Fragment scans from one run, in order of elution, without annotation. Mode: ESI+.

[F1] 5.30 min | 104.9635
81.0009 13
90.9485 4
91.0577 100
93.0373 5
95.0162 24
95.0499 4
96.9960 16

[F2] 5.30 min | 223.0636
64.9435 90
90.9558 99
98.1064 93
143.0356 100
149.0239 99

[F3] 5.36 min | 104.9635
51.9277 3
81.0010 23
90.9481 4
91.0576 100
93.0374 6
95.0167 17
95.0497 5
96.9961 17

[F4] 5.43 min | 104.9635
57.8935 3
60.9492 3
64.9975 3
79.8920 3
81.0009 16
90.9484 4
91.0582 100
93.0375 14
95.0167 18
95.0497 6
96.9960 17

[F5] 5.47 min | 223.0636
73.0312 78
118.8757 100
139.9574 83
178.8150 90
218.7956 85

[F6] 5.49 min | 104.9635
81.0009 16
91.0582 100
93.0373 10
95.0168 31
95.0501 6
96.9961 15

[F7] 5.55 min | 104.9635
75.0269 3
81.0010 14
90.9483 4
91.0582 100
92.0239 3
93.0374 13
95.0162 24
95.0499 5
96.9961 16

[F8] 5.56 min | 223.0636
50.1508 44
54.9687 45
64.3267 38
67.3770 46
71.4287 42
79.7935 41
89.6086 39
96.1049 50
121.6833 40
123.6585 58
131.9804 41
173.5191 100

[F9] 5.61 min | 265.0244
84.9600 30
97.9920 7
138.0450 3
145.0943 4
154.0295 5
235.8133 4
237.0312 7
255.0404 100

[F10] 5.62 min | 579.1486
181.0722 18
219.0195 1
237.0295 11
255.0403 91
256.0439 3
269.0558 1
273.0508 52
355.0943 12
373.1047 15
399.0530 1
399.0840 100
400.0857 5
417.0948 41
418.0979 3
431.1082 1

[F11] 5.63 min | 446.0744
189.9952 12
208.0045 50
224.0011 13
251.9946 19
254.0100 36
255.0424 15
265.9756 4
270.0048 46
273.0530 10
277.0281 11
288.0171 5
293.0210 24
294.0286 32
304.0390 4
311.0312 40
312.0415 11
316.0390 9
334.0477 24
343.0500 15
349.0584 19
361.0604 4
375.0407 11
385.0472 4
393.0516 13
413.0413 24
414.0499 4
432.0591 100
433.0659 11

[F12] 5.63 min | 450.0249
59.0596 4
74.0567 5
81.8836 4
107.0334 5
137.9884 10
149.9410 5
180.0658 23
198.9613 21
208.0056 8
212.1459 5
216.9721 8
224.0006 7
226.9806 7
231.9590 6
254.0115 9
270.9684 100
287.9709 87
288.9784 46
293.0240 6
294.0327 5
311.0330 6
313.3200 5
334.0503 4
349.0624 6
384.9163 4
415.0590 7
432.0591 50
439.9179 6

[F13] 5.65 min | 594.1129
76.0476 4
117.9225 3
133.8789 3
208.0059 3
270.0064 5
286.7908 3
293.0225 5
311.0337 4
334.0809 4
371.0697 17
376.0487 4
384.6581 4
384.6867 4
389.0800 5
393.0520 4
415.0563 100
416.0615 3
432.0583 49
433.0637 3
433.9013 4
447.7714 3
538.0291 3

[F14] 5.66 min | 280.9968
84.0771 6
93.0085 6
94.9141 7
104.9534 5
137.8381 6
149.0240 6
150.0278 7
197.9975 11
222.9648 6
239.0645 37
253.0021 38
257.0736 100
271.0143 13

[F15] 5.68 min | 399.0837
52.9967 3
95.1171 4
178.0034 4
217.0718 4
223.1808 3
237.0321 16
255.0403 100
258.2729 4
273.0508 55
323.9278 3
356.3286 4

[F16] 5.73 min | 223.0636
76.0612 70
109.1084 75
134.1786 79
164.9721 100
209.0132 87

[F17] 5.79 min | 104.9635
81.0011 20
90.9483 5
91.0576 100
93.0372 11
95.0167 22
95.0497 5
96.9961 23
99.0112 3

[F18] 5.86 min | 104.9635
51.8937 4
53.9990 3
79.0550 4
81.0010 15
90.9485 4
91.0582 100
92.0941 4
93.0375 14
95.0167 20
95.0498 4
96.9960 18

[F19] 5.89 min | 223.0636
92.8750 91
100.9393 96
108.0294 82
123.0922 88
139.9958 100

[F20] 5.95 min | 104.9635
74.0912 3
81.0010 12
82.9761 3
91.0582 100
93.0372 10
95.0167 16
95.0500 7
96.9960 12

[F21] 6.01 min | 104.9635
79.0216 5
81.0008 10
91.0582 100
93.0373 8
95.0161 25
95.0498 4
96.9960 16
99.0116 4

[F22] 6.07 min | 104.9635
81.0010 20
87.9418 3
91.0582 100
93.0373 8
95.0167 19
95.0497 7
96.9960 21
99.0115 4

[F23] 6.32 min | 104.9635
67.0880 5
83.9445 7
91.0582 100
95.0498 11

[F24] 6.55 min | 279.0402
77.9962 5
84.9605 100
91.1233 5
92.1208 4
102.9706 51
113.0319 4
120.9811 54
134.9973 6
137.8709 5
138.9922 5
149.0235 98
159.1424 5
219.0588 7
232.2721 4

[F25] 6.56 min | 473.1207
84.9605 100
102.9712 9
269.0590 1
279.0405 12
297.0508 46
298.0648 5
315.0624 9
316.0753 4

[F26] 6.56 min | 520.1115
71.9137 1
157.9626 1
190.9957 1
193.0722 2
194.0800 100
195.0839 3
237.9108 1
250.0153 1
253.0021 6
267.0178 16
268.0255 67
269.0293 2
271.0127 7
280.0250 12
285.0288 8
294.0052 7
295.0128 2
298.0364 3
313.0237 2
326.0299 2
414.0728 1
420.6763 2

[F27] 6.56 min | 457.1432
55.9134 1
63.9377 2
82.0744 2
88.8876 2
235.0690 2
237.2665 2
240.7607 2
248.1114 1
251.0230 1
253.0784 43
256.7596 1
263.0642 3
267.0186 2
271.0889 44
272.0923 3
281.0733 100
282.0776 8
299.0839 12
315.1551 2
357.4002 2
384.7991 2

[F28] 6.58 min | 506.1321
84.9604 4
108.0494 3
141.1017 3
142.0049 3
175.0293 3
194.0809 4
253.0031 6
267.0200 17
268.0254 100
269.8528 3
271.0146 11
280.0269 6
285.0292 6
292.0336 3
292.9034 3
315.8879 4
354.9419 3

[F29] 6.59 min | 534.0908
52.1196 5
64.1803 5
68.5233 6
75.2684 5
84.1320 6
91.8328 5
112.8155 5
126.5194 5
158.6869 5
169.9249 5
173.5199 100
173.5290 20
187.8668 5
194.0797 64

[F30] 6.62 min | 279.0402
80.0430 5
84.9604 76
94.9351 5
129.1579 4
149.0235 100
249.3071 4
258.9477 5

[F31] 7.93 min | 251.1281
160.9157 26
172.9454 26
221.8573 28
229.8133 30
251.1292 100

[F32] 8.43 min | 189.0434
84.9604 100
102.9710 13
130.9834 6
173.1918 7

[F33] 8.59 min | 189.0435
79.9637 6
84.9600 100
99.9969 6
102.9710 14
153.0233 6

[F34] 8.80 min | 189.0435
84.9605 100
91.9076 6
113.9257 7
147.9715 6
150.0674 7

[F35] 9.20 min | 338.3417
88.1085 5
93.1235 4
97.1017 7
109.8901 5
209.1710 5
210.7674 5
261.0815 8
279.0906 100
297.1010 42

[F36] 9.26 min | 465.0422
55.9217 24
79.9440 19
90.9849 17
94.9337 17
105.1023 18
110.9175 19
135.9725 18
229.0320 23
231.8921 20
267.0995 78
329.0698 30
351.0522 100
354.9167 21
369.0644 28
384.8770 24
397.3455 20
442.1194 18

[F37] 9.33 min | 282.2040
54.9786 4
134.0976 38
146.8974 4
211.1387 7
220.0635 4
250.1782 100
257.9231 4
270.9502 4
280.3318 5

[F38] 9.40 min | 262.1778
84.9604 100
95.1326 9
112.0668 9
112.8663 9
119.8665 10
174.9017 52
192.9111 67
216.9521 11

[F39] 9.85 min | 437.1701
52.9433 5
54.9584 7
69.9225 6
90.9775 24
92.9449 5
201.0522 5
209.1880 5
212.1440 6
303.1203 100
342.2473 6
383.7838 6
437.1707 87

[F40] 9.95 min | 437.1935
50.9439 26
79.0690 25
82.1115 24
90.9773 36
129.0122 21
211.2127 24
220.8161 20
303.1231 100
352.6564 23

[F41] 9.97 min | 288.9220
51.9504 3
73.2606 3
75.5635 3
83.6031 4
90.9769 100
98.4604 3
107.4202 4
145.8911 3
173.5172 14
173.5266 33
177.4583 3

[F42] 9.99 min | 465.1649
124.0648 4
172.0152 4
417.9925 4
465.1652 100

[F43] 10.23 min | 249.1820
67.0175 23
79.9618 23
84.9604 100
86.8933 27
98.9761 90
116.9867 36
192.9123 37
193.1238 40
204.7734 25

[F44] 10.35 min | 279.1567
52.0407 2
80.9486 13
84.9600 22
149.0235 100
158.9281 24
175.9087 3
176.9391 16
186.9238 3
201.0481 13
204.9348 13
219.0571 60
232.9301 9

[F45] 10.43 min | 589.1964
58.9801 3
90.9773 7
116.1045 3
123.9775 3
201.1291 3
201.8717 3
220.9356 5
320.9145 3
385.1799 5
454.9615 3
589.1965 100

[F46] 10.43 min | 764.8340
60.0270 3
72.0190 3
76.0971 3
90.9769 25
158.9651 6
171.8945 4
187.8911 3
220.9347 38
226.9525 5
226.9796 4
261.8053 3
288.9224 100
439.1519 4
448.8303 3
543.7662 4
723.7950 4

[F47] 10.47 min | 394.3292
53.9879 62
73.0819 58
90.9772 90
93.0251 63
109.9190 63
232.0207 69
322.2553 100
368.7555 92

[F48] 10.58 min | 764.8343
53.9179 3
56.0598 4
86.9952 3
90.9774 22
91.9787 4
158.9651 7
220.9343 31
226.9528 5
236.7804 3
288.9223 100
330.4062 4
409.4816 3

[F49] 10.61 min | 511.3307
63.9727 1
80.0002 1
82.9413 1
85.1115 1
90.9768 8
124.0286 1
128.9643 1
159.0329 1
167.0018 3
185.0122 36
203.0228 100
204.0263 1
217.0382 7
220.9347 5
221.0333 32
235.0488 2
307.7822 1
325.1685 22
326.1711 2
343.1794 94
344.1832 5
357.1953 6
361.1906 10
371.9693 1
384.0092 2
424.9774 2
434.0417 1
496.6049 2

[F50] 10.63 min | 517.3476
64.9975 4
67.9365 4
87.0087 4
90.9774 22
116.1477 4
121.1304 4
123.0389 4
158.9652 6
184.1198 4
309.2062 8
337.8208 4
344.6922 4
384.2951 5
449.3607 100

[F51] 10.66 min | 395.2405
90.9772 100
104.0740 90
134.0969 97

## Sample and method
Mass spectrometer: Thermo Fusion
Run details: run type: standard; material: metabolite standards
Dataset: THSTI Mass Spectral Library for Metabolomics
